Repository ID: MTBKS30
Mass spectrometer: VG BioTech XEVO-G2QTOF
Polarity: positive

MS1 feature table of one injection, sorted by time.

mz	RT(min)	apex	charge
684.570	12.00	6.1e2	-
729.599	12.00	5.1e2	-
794.561	12.00	3.6e2	-
881.603	12.00	3.5e2	-
242.285	12.00	3.3e2	-
136.022	12.00	3.1e2	-
816.650	12.00	4.2e2	-
170.094	12.00	3.3e2	-
860.672	12.00	3.0e2	-
772.604	12.00	5.0e2	-
816.637	12.01	4.4e2	-
684.562	12.01	7.4e2	-
837.582	12.01	5.3e2	-
728.578	12.01	4.9e2	-
182.190	12.01	3.6e2	-
705.483	12.01	7.8e2	-
354.416	12.01	4.2e2	-
661.461	12.02	8.3e2	-
207.160	12.02	6.0e2	-
729.585	12.02	3.6e2	-
641.540	12.02	3.6e2	-
750.508	12.02	3.8e2	-
235.179	12.02	3.8e2	-
79.021	12.02	4.3e2	-
837.573	12.02	7.1e2	-
251.187	12.02	4.1e2	-
236.963	12.02	5.7e2	-
617.440	12.02	5.5e2	-
254.150	12.02	4.7e2	-
596.512	12.02	4.5e2	-
391.282	12.02	3.1e2	-
234.961	12.03	4.2e2	-
838.562	12.03	4.0e2	-
728.593	12.03	6.0e2	1
170.096	12.03	3.2e2	-
685.563	12.03	3.4e2	-
617.456	12.03	3.2e2	-
234.965	12.03	5.4e2	-
772.623	12.03	4.5e2	-
728.582	12.03	7.1e2	-
837.536	12.03	3.4e2	-
171.149	12.04	7.2e2	-
772.600	12.04	4.1e2	-
596.508	12.04	5.7e2	-
662.464	12.04	4.1e2	1
794.546	12.05	4.6e2	-
684.552	12.05	4.6e2	1
881.595	12.05	3.9e2	-
102.073	12.05	3.5e2	-
573.404	12.05	3.5e2	-
728.595	12.05	5.5e2	-
245.118	12.05	4.5e2	-
597.512	12.05	3.8e2	-
289.140	12.05	3.5e2	-
750.526	12.05	5.1e2	-
750.515	12.05	4.5e2	-
182.189	12.06	3.7e2	-
508.462	12.06	3.4e2	1
207.155	12.06	5.5e2	-
816.632	12.06	3.3e2	-
705.511	12.06	3.2e2	-
640.538	12.06	6.7e2	-
338.338	12.06	4.9e2	-
772.617	12.06	4.7e2	-
838.583	12.06	3.9e2	-
882.604	12.06	3.6e2	-
234.962	12.07	6.9e2	-
617.429	12.07	4.1e2	-
552.483	12.07	3.9e2	-
111.090	12.07	3.1e2	-
529.386	12.07	3.2e2	-
793.551	12.07	7.4e2	-
552.490	12.07	3.5e2	-
749.541	12.07	3.3e2	-
354.407	12.08	5.4e2	-
728.590	12.08	4.8e2	-
573.416	12.08	4.0e2	1
338.344	12.08	4.9e2	-
640.554	12.08	3.3e2	-
684.570	12.08	5.9e2	-
772.621	12.08	4.1e2	1
617.441	12.09	4.6e2	-
573.408	12.09	4.3e2	-
750.513	12.09	3.3e2	-
640.534	12.09	5.9e2	-
254.154	12.09	5.2e2	-
596.513	12.09	5.0e2	-
79.022	12.10	4.6e2	-
617.429	12.10	3.4e2	1
251.187	12.10	3.1e2	-
684.559	12.10	4.3e2	-
705.475	12.10	4.1e2	-
596.505	12.10	4.1e2	-
111.091	12.10	3.9e2	-
289.141	12.10	3.2e2	-
354.411	12.11	5.9e2	-
661.458	12.11	5.4e2	-
793.554	12.11	3.4e2	-
236.962	12.11	6.2e2	-
234.966	12.11	4.2e2	-
428.375	12.12	3.8e2	-
236.142	12.12	6.1e2	-
338.340	12.12	4.0e2	-
242.286	12.12	4.8e2	-
149.023	12.12	3.4e2	-
234.962	12.13	4.8e2	-
596.516	12.13	3.4e2	-
465.328	12.13	5.7e2	-
279.097	12.14	3.2e2	-
236.147	12.14	5.5e2	-
79.022	12.14	4.2e2	-
391.288	12.14	4.1e2	-
284.335	12.15	3.2e2	-
289.141	12.15	3.0e2	-
171.151	12.15	4.4e2	-
102.074	12.15	3.9e2	-
207.159	12.15	5.3e2	-
472.437	12.15	3.1e2	-
465.337	12.15	5.4e2	-
254.157	12.15	3.4e2	-
338.344	12.16	4.4e2	-
251.185	12.16	3.5e2	-
234.963	12.16	6.9e2	-
236.144	12.18	5.6e2	-
251.189	12.18	4.8e2	-
354.410	12.18	6.3e2	-
242.285	12.18	3.1e2	-
236.963	12.18	6.2e2	-
391.289	12.18	3.1e2	-
428.380	12.18	3.7e2	-
254.151	12.19	3.3e2	-
338.340	12.19	3.1e2	-
254.154	12.20	6.0e2	-
354.405	12.20	4.5e2	-
245.116	12.20	5.6e2	-
289.141	12.22	3.7e2	-
236.140	12.23	3.8e2	-
289.140	12.24	4.1e2	-
236.144	12.25	5.4e2	-
124.087	12.25	6.6e2	-
338.346	12.25	4.1e2	-
242.286	12.25	3.8e2	-
354.417	12.25	3.8e2	-
254.156	12.27	4.2e2	-
182.191	12.27	3.3e2	-
236.963	12.27	7.0e2	-
354.410	12.28	5.9e2	-
251.187	12.28	3.2e2	-
236.958	12.29	4.3e2	-
289.142	12.29	3.6e2	-
234.964	12.29	7.9e2	-
245.116	12.30	5.8e2	-
79.021	12.31	4.4e2	-
187.127	12.31	3.2e2	-
242.283	12.31	3.1e2	-
273.164	12.31	3.5e2	-
207.162	12.31	4.9e2	-
338.343	12.31	3.1e2	-
254.156	12.32	4.9e2	-
391.284	12.32	4.2e2	1
235.188	12.32	3.0e2	-
354.410	12.32	6.3e2	-
242.285	12.33	4.5e2	-
354.405	12.33	4.7e2	-
289.146	12.33	3.6e2	-
236.142	12.35	6.0e2	-
182.191	12.35	3.7e2	-
207.159	12.35	4.8e2	-
354.411	12.35	7.1e2	-
79.023	12.36	3.5e2	-
236.144	12.36	3.7e2	-
251.185	12.36	3.5e2	-
234.963	12.37	8.0e2	-
254.152	12.38	3.7e2	-
236.141	12.39	5.3e2	-
251.189	12.39	3.4e2	-
171.154	12.39	3.9e2	-
234.967	12.40	5.1e2	-
207.158	12.40	3.9e2	-
289.147	12.40	3.6e2	-
236.963	12.40	7.4e2	-
245.113	12.41	4.0e2	-
245.117	12.41	4.4e2	-
236.142	12.42	6.2e2	-
149.023	12.42	3.1e2	-
251.185	12.43	3.8e2	-
245.113	12.43	4.7e2	-
326.380	12.43	3.3e2	-
245.116	12.44	5.5e2	-
236.144	12.45	6.9e2	1
366.373	12.45	4.4e2	-
170.096	12.45	3.4e2	-
279.095	12.46	3.1e2	-
236.961	12.46	5.9e2	-
171.149	12.48	7.7e2	1
251.186	12.49	3.6e2	-
235.185	12.49	3.1e2	-
79.020	12.50	3.4e2	-
207.160	12.50	5.9e2	-
236.962	12.50	5.6e2	-
